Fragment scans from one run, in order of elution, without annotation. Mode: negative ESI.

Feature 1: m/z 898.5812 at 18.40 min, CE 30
61.9880: 10%
88.0041: 10%
88.9883: 7%
89.0243: 22%
112.9857: 35%
125.0293: 4%
152.9962: 7%
171.0652: 4%
283.2636: 72%
303.2331: 100%
318.8378: 5%
571.7896: 6%
610.4976: 6%
766.5336: 22%

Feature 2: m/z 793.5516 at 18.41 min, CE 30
61.9880: 8%
78.9589: 10%
140.0119: 30%
178.1686: 8%
196.0378: 11%
281.2485: 64%
282.2550: 11%
283.2652: 100%
284.2709: 75%
285.2706: 36%
286.2765: 8%
303.2335: 37%
327.2339: 18%
328.2359: 49%
329.2384: 35%
330.2500: 10%
331.2643: 20%
332.2684: 16%
369.2125: 10%
481.3091: 9%
550.3043: 9%
793.5469: 37%

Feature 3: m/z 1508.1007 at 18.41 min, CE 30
54.3157: 34%
75.4290: 36%
91.8057: 77%
105.6549: 36%
142.1363: 39%
144.6106: 42%
154.9914: 40%
192.5728: 45%
279.2331: 100%
329.2505: 51%
423.3921: 50%

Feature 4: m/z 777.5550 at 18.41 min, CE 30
78.9590: 77%
80.9632: 4%
168.0431: 79%
169.0468: 13%
170.0479: 5%
255.2329: 51%
715.5699: 5%
716.5781: 38%
717.5826: 100%
718.5419: 7%

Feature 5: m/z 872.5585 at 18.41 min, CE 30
61.9881: 100%
112.9856: 64%
283.2653: 10%
329.2482: 10%

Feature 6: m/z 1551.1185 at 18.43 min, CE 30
50.3012: 5%
58.7231: 5%
58.9972: 6%
61.2788: 5%
66.2618: 7%
67.3341: 6%
91.8061: 15%
91.8111: 8%
95.5738: 6%
140.0115: 13%
190.3392: 6%
229.1972: 8%
257.8404: 7%
272.3655: 8%
283.2385: 18%
283.2667: 100%
284.2694: 12%
327.2338: 76%
328.2375: 11%
790.5369: 37%
791.5361: 40%
1432.8517: 9%

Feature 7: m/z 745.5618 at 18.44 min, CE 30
56.0476: 8%
78.9589: 15%
96.9657: 8%
255.2342: 18%
256.2382: 13%
281.2488: 100%
282.2516: 72%
283.2430: 36%
327.2321: 74%
436.2842: 21%
553.6622: 9%

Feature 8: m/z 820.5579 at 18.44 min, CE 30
61.9879: 5%
78.9590: 16%
154.9181: 4%
168.0427: 4%
267.2695: 15%
281.2483: 100%
283.2642: 31%
285.2610: 4%
300.7543: 4%
307.2647: 22%
329.2467: 32%
403.2613: 33%
421.2729: 5%
770.5656: 17%

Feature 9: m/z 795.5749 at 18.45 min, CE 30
59.0136: 6%
78.9591: 11%
110.0716: 8%
168.0431: 9%
224.0691: 11%
255.2328: 35%
259.2422: 8%
281.2480: 92%
282.2518: 35%
283.2648: 83%
284.2680: 74%
286.2714: 7%
303.2332: 100%
304.2365: 66%
371.8659: 7%
509.3444: 6%
577.9862: 7%
639.4085: 7%
643.2890: 6%
745.5511: 27%
783.9015: 7%
795.5640: 26%

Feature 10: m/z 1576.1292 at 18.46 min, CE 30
57.0739: 5%
64.8429: 5%
70.3441: 5%
73.3015: 4%
91.8096: 10%
108.5345: 5%
140.0118: 10%
173.2213: 6%
222.7272: 5%
229.1971: 7%
255.2334: 9%
283.2430: 17%
283.2663: 100%
327.2333: 79%
331.2643: 12%
468.9435: 6%
480.3108: 8%
790.5390: 58%

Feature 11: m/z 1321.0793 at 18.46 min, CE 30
54.0687: 4%
54.9430: 5%
65.9243: 5%
140.0111: 8%
145.9925: 5%
181.8837: 6%
181.8996: 6%
196.0383: 8%
283.2386: 12%
283.2668: 100%
327.2325: 51%
473.3100: 5%
480.3102: 7%
577.2864: 6%
790.5344: 44%

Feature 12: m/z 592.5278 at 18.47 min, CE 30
61.9880: 100%

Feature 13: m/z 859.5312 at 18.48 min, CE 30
78.9589: 20%
140.0120: 13%
144.0544: 5%
157.9933: 5%
196.0379: 10%
229.1948: 7%
283.2163: 6%
283.2387: 8%
283.2668: 100%
284.2700: 69%
304.2363: 11%
305.2394: 7%
306.2452: 6%
327.2328: 62%
328.2358: 32%
439.1222: 5%
480.3110: 7%
569.2195: 6%
709.3282: 7%
790.5537: 6%
791.5405: 55%
845.2099: 7%

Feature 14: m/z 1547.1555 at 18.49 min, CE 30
79.8721: 13%
91.8050: 14%
91.8100: 27%
283.2668: 100%
327.2324: 76%
496.6294: 15%
525.6318: 15%
790.5414: 21%
1518.8507: 15%

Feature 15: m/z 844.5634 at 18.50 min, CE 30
78.9589: 4%
168.0429: 6%
259.2431: 12%
283.2642: 82%
303.2327: 100%
508.3373: 5%
794.5706: 31%

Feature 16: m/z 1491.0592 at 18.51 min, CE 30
93.9685: 7%
97.8852: 7%
151.1645: 7%
279.2328: 100%
280.2366: 13%
283.2653: 59%
327.2326: 35%
428.8099: 8%
546.5988: 11%
664.6167: 8%
698.5085: 10%
699.5146: 13%
790.5224: 9%

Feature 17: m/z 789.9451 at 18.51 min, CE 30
59.0134: 7%
78.9590: 7%
140.0116: 12%
196.0383: 9%
229.1954: 5%
283.2661: 100%
327.2332: 46%
480.3081: 8%

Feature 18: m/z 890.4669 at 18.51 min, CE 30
78.9589: 42%
141.9603: 6%
152.9958: 36%
179.8925: 6%
196.8945: 14%
223.0009: 11%
241.0121: 58%
242.0146: 5%
283.2646: 100%
284.2679: 33%
307.2641: 75%
308.2679: 33%
419.2568: 5%
420.2580: 6%

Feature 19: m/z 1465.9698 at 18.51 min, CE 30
84.8665: 75%
270.1709: 100%
556.2775: 89%
794.6943: 88%

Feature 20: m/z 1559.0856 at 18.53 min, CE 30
91.8078: 100%
131.7681: 15%
224.6455: 15%
255.2311: 21%
283.2644: 25%
331.2644: 70%
332.2670: 18%
352.6067: 13%
375.7470: 15%
578.0482: 14%
594.4133: 14%
766.5260: 19%
767.5394: 19%
864.5247: 16%
1441.2853: 18%
1529.4919: 16%
1549.9928: 19%

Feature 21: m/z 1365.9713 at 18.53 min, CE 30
52.8938: 76%
100.0917: 87%
216.0471: 86%
555.0998: 98%
941.7933: 100%

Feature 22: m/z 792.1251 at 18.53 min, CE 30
59.0134: 11%
78.9589: 14%
140.0118: 26%
196.0378: 13%
229.1966: 5%
283.2663: 100%
284.2703: 87%
285.2714: 5%
327.2335: 56%
328.2361: 60%
329.2415: 4%
480.3068: 5%
481.3103: 13%

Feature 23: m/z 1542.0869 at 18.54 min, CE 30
66.7675: 14%
88.3371: 14%
91.8058: 100%
118.0681: 14%
128.8094: 14%
129.6928: 15%
138.5374: 14%
140.0121: 18%
147.3314: 14%
228.5760: 18%
283.2650: 93%
303.2325: 16%
323.3586: 17%
327.2328: 67%
329.2485: 59%
366.4779: 18%
369.1725: 17%
478.2669: 17%
603.5482: 16%
611.0161: 17%
790.5392: 23%
921.6627: 21%

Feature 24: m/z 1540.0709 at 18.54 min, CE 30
58.4781: 42%
70.9479: 40%
76.3900: 45%
79.7374: 45%
111.7357: 50%
112.1601: 43%
129.8581: 44%
145.5339: 42%
154.7973: 45%
245.9551: 52%
253.7937: 47%
283.2660: 100%
327.2345: 59%
329.2483: 54%
366.8372: 57%
613.4006: 53%
617.9211: 58%
1183.8794: 56%
1306.7202: 63%

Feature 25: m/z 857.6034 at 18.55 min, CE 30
78.9589: 15%
168.0429: 12%
224.0693: 6%
279.2329: 24%
280.2348: 10%
281.2485: 70%
282.2522: 37%
283.2652: 97%
284.2677: 48%
285.2717: 30%
303.2334: 59%
304.2367: 73%
305.2393: 50%
306.2430: 13%
307.2642: 87%
308.2673: 60%
309.2797: 40%
310.2824: 22%
327.2324: 39%
790.5400: 30%
796.5837: 8%
797.5843: 100%

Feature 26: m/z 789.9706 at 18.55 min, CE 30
59.0134: 7%
78.9591: 9%
140.0118: 12%
196.0378: 7%
229.1955: 5%
283.2662: 100%
327.2332: 53%
480.3109: 9%

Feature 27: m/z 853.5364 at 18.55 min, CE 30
78.9590: 8%
168.0430: 10%
224.0693: 4%
259.2426: 9%
283.2648: 79%
303.2331: 100%
327.2321: 10%
508.3378: 6%
790.5351: 5%
794.5717: 29%

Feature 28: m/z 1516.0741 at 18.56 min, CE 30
58.5451: 11%
61.2575: 13%
61.3361: 11%
67.5784: 13%
91.8077: 56%
94.2387: 13%
97.9937: 17%
113.6194: 13%
125.8474: 14%
131.8833: 16%
188.9130: 15%
208.4913: 19%
279.2321: 100%
283.2644: 98%
303.2329: 21%
327.2327: 20%
426.8039: 17%

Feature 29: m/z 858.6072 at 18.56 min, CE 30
59.0134: 8%
78.9589: 10%
140.0115: 15%
196.0382: 9%
229.1956: 7%
279.2331: 6%
281.2487: 13%
282.2512: 8%
283.2666: 100%
284.2678: 9%
304.2365: 8%
305.2388: 6%
307.2639: 14%
308.2687: 13%
309.2737: 8%
310.2824: 6%
327.2330: 72%
480.3097: 12%
790.5386: 51%
798.5883: 10%

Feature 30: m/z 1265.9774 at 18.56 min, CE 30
53.0317: 68%
359.7195: 94%
435.3156: 98%
597.1030: 100%
600.4589: 97%

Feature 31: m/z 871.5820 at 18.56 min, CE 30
61.9880: 100%
69.9079: 10%
89.9562: 11%
152.9966: 12%
283.2653: 20%
284.2670: 13%
308.2102: 12%
330.2523: 15%
342.7585: 14%

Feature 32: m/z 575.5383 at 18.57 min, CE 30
223.2068: 8%
240.2339: 7%
241.2166: 7%
244.2659: 18%
266.2492: 53%
270.2821: 14%
282.2427: 4%
481.5140: 7%
497.5083: 4%
499.5211: 7%
529.4579: 5%
529.5335: 100%

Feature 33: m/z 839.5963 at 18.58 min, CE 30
78.9590: 40%
152.9959: 70%
154.9374: 6%
283.2642: 87%
284.2678: 70%
286.7317: 6%
292.9408: 5%
306.2751: 5%
329.2500: 6%
331.2644: 100%
332.2675: 81%
465.3174: 8%
570.4891: 7%
752.5263: 33%
779.5799: 44%

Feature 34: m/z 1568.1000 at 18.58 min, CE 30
54.8485: 12%
56.6667: 12%
56.7837: 15%
75.5578: 12%
75.8842: 15%
91.8062: 100%
107.0445: 13%
128.1294: 15%
262.6248: 17%
275.8394: 16%
279.9625: 14%
281.2474: 83%
281.2763: 15%
283.2639: 56%
309.2789: 23%
415.8472: 15%
770.7397: 20%
1293.6660: 21%

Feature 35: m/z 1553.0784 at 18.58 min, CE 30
59.3629: 14%
65.9122: 12%
77.9594: 16%
81.5630: 14%
91.8072: 76%
94.1373: 16%
101.8815: 14%
108.6943: 15%
114.0680: 20%
140.0118: 27%
141.6556: 19%
258.9539: 17%
283.2643: 75%
284.2682: 23%
327.2333: 100%
328.2366: 69%
339.3337: 17%
450.2980: 20%
584.0789: 17%
1525.3171: 20%

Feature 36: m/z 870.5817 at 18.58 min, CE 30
53.9088: 14%
96.8668: 17%
218.2672: 23%
283.2639: 100%
329.2487: 36%
583.1286: 19%
862.6501: 21%

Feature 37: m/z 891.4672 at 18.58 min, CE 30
67.0616: 16%
78.9590: 89%
152.9955: 22%
255.3176: 18%
283.2653: 100%
284.2670: 74%
307.2629: 22%
589.7207: 23%
624.9562: 19%
675.7357: 22%
808.7947: 23%

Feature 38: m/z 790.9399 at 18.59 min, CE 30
59.0134: 6%
78.9589: 8%
140.0117: 15%
196.0381: 13%
229.1969: 7%
283.2426: 20%
283.2644: 100%
284.2709: 14%
327.2331: 69%
328.2356: 11%
480.3066: 12%

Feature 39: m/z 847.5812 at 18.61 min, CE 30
61.9880: 100%

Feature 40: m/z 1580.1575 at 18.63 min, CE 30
78.9590: 13%
91.8056: 13%
91.8109: 11%
123.6974: 6%
140.0120: 8%
152.9955: 44%
164.9328: 6%
203.2231: 6%
235.1343: 6%
281.2489: 39%
283.2654: 100%
284.2682: 35%
327.2324: 26%
328.2365: 12%
380.9088: 8%
419.2595: 7%
701.5091: 21%
720.4269: 9%
788.5431: 10%
792.5464: 10%
1541.5795: 8%
1546.3885: 8%

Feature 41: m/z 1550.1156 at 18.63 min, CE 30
50.5502: 9%
55.2455: 10%
75.0507: 11%
91.8061: 100%
109.8535: 14%
113.9195: 13%
129.2148: 17%
135.4146: 13%
140.0118: 16%
196.0383: 17%
197.1893: 15%
208.0146: 13%
278.5067: 14%
281.0318: 15%
283.2645: 66%
327.2324: 51%
344.7005: 14%
459.2278: 13%
861.3542: 16%
889.9432: 17%

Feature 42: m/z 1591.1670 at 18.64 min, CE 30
73.5048: 10%
78.1875: 10%
91.8046: 33%
91.8108: 53%
155.6683: 13%
160.8066: 10%
197.6054: 13%
255.2338: 50%
279.2335: 100%
280.2364: 27%
281.2489: 82%
282.2500: 13%
283.2636: 20%
348.0298: 11%
422.7651: 14%
620.9455: 11%
745.5533: 17%
749.5031: 14%
770.5643: 21%
825.2205: 14%
866.0908: 14%
974.5251: 13%

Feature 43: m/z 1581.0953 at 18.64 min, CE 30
78.9589: 17%
91.8076: 29%
140.0117: 5%
152.9957: 17%
196.0381: 6%
281.2487: 14%
283.2439: 15%
283.2668: 100%
284.2683: 13%
327.2322: 48%
329.2397: 5%
419.2589: 5%
480.3117: 5%
701.5126: 7%
790.5396: 39%

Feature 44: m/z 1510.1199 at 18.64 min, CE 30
52.1124: 5%
54.5409: 5%
56.6078: 6%
58.8149: 6%
63.3266: 5%
72.4405: 6%
91.8080: 6%
112.8378: 7%
138.7856: 7%
161.2386: 6%
203.3792: 6%
236.2879: 6%
244.7155: 6%
279.2329: 100%
322.0901: 6%
378.5584: 6%
457.9452: 8%
724.5206: 11%
950.7275: 7%

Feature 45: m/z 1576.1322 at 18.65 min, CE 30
59.0134: 7%
78.9589: 9%
91.8080: 6%
140.0117: 18%
196.0379: 13%
229.1963: 7%
283.2437: 15%
283.2665: 100%
284.2455: 5%
284.2701: 28%
327.2330: 63%
328.2361: 21%
480.3097: 10%
790.5385: 30%
791.5432: 31%

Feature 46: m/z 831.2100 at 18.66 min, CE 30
168.0429: 4%
279.2328: 100%
280.2362: 18%
283.2642: 36%
284.2673: 8%
770.5699: 10%
771.5759: 12%

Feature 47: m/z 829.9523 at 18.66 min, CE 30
279.2329: 100%
283.2641: 43%
770.5706: 23%

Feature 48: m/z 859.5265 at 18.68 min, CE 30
78.9588: 8%
92.0195: 9%
120.0101: 13%
122.1388: 9%
124.9144: 10%
233.8617: 11%
280.2365: 19%
283.2657: 100%
284.2676: 44%
307.2655: 18%
309.2779: 41%
310.2832: 14%
327.2346: 22%
328.2386: 19%
367.0828: 12%
456.3069: 12%
535.0222: 10%
545.7443: 10%
788.6770: 10%
791.5369: 52%

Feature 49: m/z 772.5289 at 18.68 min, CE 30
50.9527: 6%
56.9005: 6%
69.9478: 7%
78.9590: 9%
140.0117: 9%
168.0432: 11%
182.0853: 9%
196.0374: 12%
200.9400: 9%
279.2335: 89%
280.2362: 100%
281.2414: 20%
283.2401: 17%
283.2669: 18%
284.2687: 31%
300.0471: 10%
327.2321: 83%
442.7758: 9%
462.2973: 45%
660.0912: 10%
772.5342: 13%

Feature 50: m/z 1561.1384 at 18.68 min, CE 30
78.3078: 10%
91.8075: 40%
97.7068: 9%
115.5441: 9%
168.0430: 16%
180.9261: 10%
183.1886: 9%
207.5952: 10%
236.3360: 10%
254.6996: 9%
281.2497: 100%
283.2635: 18%
309.2820: 15%
487.2727: 9%
582.9989: 10%
674.7471: 12%
708.8137: 12%
715.5708: 12%
775.5502: 34%
803.4736: 10%
1152.5901: 13%
1408.1080: 13%

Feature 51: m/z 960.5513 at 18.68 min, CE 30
87.9147: 5%
146.9612: 60%
148.0650: 6%
154.0329: 6%
174.9559: 100%
175.0246: 9%
204.9929: 6%
229.1585: 6%
304.3010: 6%
348.1222: 6%
396.8582: 7%
422.3478: 6%
629.0083: 6%

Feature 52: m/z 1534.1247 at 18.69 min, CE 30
50.2134: 9%
91.8087: 45%
117.5291: 11%
137.6155: 10%
141.8070: 10%
179.8597: 12%
191.1163: 10%
255.2344: 19%
329.2501: 100%
330.2515: 14%
367.5497: 11%
379.0113: 11%
418.2703: 12%
436.2832: 14%
456.2901: 12%
749.5286: 47%
831.9475: 12%
1109.0900: 15%

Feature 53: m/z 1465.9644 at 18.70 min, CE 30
124.9755: 79%
283.7142: 77%
343.7467: 76%
1049.6001: 88%
1174.7372: 82%
1241.3195: 98%
1390.8456: 87%
1461.4558: 100%

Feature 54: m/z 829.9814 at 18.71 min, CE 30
168.0431: 5%
279.2328: 100%
283.2641: 38%
770.5695: 29%

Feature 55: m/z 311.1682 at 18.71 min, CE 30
84.9307: 2%
106.1021: 2%
183.0112: 5%
233.8268: 3%
277.9109: 3%
308.0252: 2%
311.1685: 100%

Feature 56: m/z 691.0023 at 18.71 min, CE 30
222.0067: 4%
227.1999: 4%
255.2332: 100%
256.2356: 9%
352.7706: 18%
394.8136: 7%
420.8716: 6%
478.9104: 14%
494.9026: 6%
566.9582: 9%

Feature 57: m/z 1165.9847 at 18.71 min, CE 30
54.0657: 56%
435.7599: 76%
508.8654: 95%
551.5601: 85%
878.9680: 100%

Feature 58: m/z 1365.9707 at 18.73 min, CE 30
63.9151: 60%
71.0314: 63%
119.1197: 70%
236.9443: 76%
275.8019: 78%
295.8339: 83%
301.2409: 76%
383.4042: 89%
405.1283: 87%
555.5540: 93%
675.9106: 96%
953.0486: 100%
1169.9889: 98%

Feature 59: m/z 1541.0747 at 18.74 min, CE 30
55.8963: 22%
60.6629: 23%
67.2609: 24%
75.0432: 22%
76.0527: 21%
91.8079: 100%
96.9731: 23%
100.6664: 27%
104.9183: 25%
169.3052: 26%
187.9432: 27%
283.2649: 85%
287.2065: 30%
327.2323: 37%
329.2498: 35%
517.2392: 25%
694.7687: 28%
1074.1062: 30%
1216.6018: 30%

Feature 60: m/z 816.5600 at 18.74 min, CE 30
78.9590: 16%
117.0769: 10%
152.9953: 15%
196.0384: 12%
282.2950: 11%
283.2660: 12%
309.2818: 67%
327.2342: 12%
329.2477: 100%
434.9170: 10%
436.2831: 14%
468.5146: 12%
565.5029: 11%
748.5250: 36%

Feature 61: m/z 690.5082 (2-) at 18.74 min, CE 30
227.2020: 8%
255.2329: 100%
690.5068: 13%

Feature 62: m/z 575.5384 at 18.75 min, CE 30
101.9495: 6%
109.9586: 6%
208.8047: 7%
223.2060: 25%
240.2336: 10%
241.2161: 7%
244.2650: 11%
266.2485: 41%
305.2621: 6%
499.5166: 9%
529.5334: 100%

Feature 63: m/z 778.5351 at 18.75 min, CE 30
78.9588: 5%
255.2329: 100%
269.2484: 23%
285.2589: 5%
329.2484: 20%
718.5391: 15%
778.5451: 5%

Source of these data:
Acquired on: Thermo Q Exactive Orbitrap
Run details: method: negative mode; run type: pooled QC; sample source: Heart; material: Heart; chromatography: Reversed phase; Imtakt Cadenza CD-C18 (150 x 2.1mm, 3um)
Study: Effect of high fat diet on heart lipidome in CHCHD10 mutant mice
